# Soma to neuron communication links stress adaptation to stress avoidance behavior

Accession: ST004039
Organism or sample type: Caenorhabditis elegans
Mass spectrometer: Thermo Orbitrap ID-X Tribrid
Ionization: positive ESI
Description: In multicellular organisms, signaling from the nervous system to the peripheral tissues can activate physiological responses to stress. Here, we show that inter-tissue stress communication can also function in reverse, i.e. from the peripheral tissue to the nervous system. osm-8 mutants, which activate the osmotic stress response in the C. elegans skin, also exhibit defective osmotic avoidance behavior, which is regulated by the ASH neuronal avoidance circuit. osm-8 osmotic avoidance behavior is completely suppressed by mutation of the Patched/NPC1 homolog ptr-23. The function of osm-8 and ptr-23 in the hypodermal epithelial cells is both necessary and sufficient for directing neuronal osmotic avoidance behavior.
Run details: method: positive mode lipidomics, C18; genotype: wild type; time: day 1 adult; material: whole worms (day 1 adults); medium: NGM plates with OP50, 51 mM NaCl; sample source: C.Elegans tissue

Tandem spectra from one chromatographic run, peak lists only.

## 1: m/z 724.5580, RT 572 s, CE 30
- Vs, >50%: 98.181, 120.801, 133.393, 184.074, 354.490, 447.472, 626.474

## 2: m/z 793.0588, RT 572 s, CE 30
- Vs, >50%: 184.073
- M, 4-15%: 184.052
- W, <4%: 86.096, 125.000, 185.078, 295.882, 345.952, 437.680, 513.484

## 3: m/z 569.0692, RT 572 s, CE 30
- Vs, >50%: 71.087, 180.935, 192.464, 309.600, 315.571

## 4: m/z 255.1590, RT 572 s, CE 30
- Vs, >50%: 82.099, 89.226, 217.558, 239.670

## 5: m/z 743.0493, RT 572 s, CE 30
- Vs, >50%: 184.073, 573.491
- S, 15-50%: 170.057, 202.024, 574.491

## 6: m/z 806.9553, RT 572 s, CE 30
- Vs, >50%: 184.073
- W, <4%: 86.096, 185.077

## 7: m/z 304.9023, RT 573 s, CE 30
- Vs, >50%: 58.411, 101.977, 118.150, 178.046, 248.423

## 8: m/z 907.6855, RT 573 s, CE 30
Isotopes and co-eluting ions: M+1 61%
- Vs, >50%: 184.074
- S, 15-50%: 105.142, 180.111, 198.068, 276.706, 298.787, 367.205, 524.311

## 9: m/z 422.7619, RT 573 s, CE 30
- Vs, >50%: 50.493, 60.923, 62.321, 90.232, 116.291, 148.341, 324.567, 341.179

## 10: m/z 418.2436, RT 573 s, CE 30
- Vs, >50%: 54.946, 75.023, 108.019, 135.003, 143.086

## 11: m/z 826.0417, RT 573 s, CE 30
- Vs, >50%: 184.074, 504.349, 524.316
- S, 15-50%: 101.024, 163.016, 233.092, 505.347, 586.950

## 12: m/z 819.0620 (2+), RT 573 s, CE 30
- Vs, >50%: 184.073
- M, 4-15%: 185.078
- W, <4%: 184.052, 524.315, 525.320, 645.487, 646.493, 647.493
